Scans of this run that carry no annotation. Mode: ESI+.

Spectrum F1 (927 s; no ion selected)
# mz | I
905.10 | 100
618.40 | 100
568.00 | 100
413.30 | 100

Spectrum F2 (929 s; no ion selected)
# mz | I
837.40 | 100

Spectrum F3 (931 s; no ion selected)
# mz | I
680.80 | 100
651.70 | 100
583.90 | 100

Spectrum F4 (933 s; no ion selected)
# mz | I
815.90 | 100
639.60 | 100

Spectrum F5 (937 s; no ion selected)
# mz | I
639.60 | 100
536.80 | 100

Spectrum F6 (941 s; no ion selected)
# mz | I
815.00 | 50
774.70 | 50
707.20 | 100
638.30 | 50
600.60 | 100
411.90 | 50

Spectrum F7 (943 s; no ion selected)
# mz | I
841.00 | 100
840.60 | 100
651.40 | 100
435.30 | 100

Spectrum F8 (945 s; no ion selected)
# mz | I
707.20 | 50
623.00 | 50
621.10 | 50
510.30 | 100

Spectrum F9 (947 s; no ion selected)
# mz | I
662.80 | 100
638.30 | 100
524.20 | 100
497.90 | 100

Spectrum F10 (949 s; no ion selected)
# mz | I
708.00 | 50
511.10 | 100
460.50 | 50

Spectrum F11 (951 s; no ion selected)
# mz | I
697.70 | 100

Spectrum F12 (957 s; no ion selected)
# mz | I
821.10 | 100
524.65 | 100

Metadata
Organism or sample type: Mus musculus
MS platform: ABI Sciex 4000 QTrap
Preparation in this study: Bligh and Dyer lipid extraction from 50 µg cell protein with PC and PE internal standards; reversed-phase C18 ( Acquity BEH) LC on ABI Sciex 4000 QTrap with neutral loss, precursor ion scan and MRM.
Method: reversed phase, PC detection
Material: cultured mouse embryonic fibroblasts
Sample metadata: chromatography: Reversed phase; Aquity BEH C18 (150 × 1.0 mm, 1.7 μm)
Data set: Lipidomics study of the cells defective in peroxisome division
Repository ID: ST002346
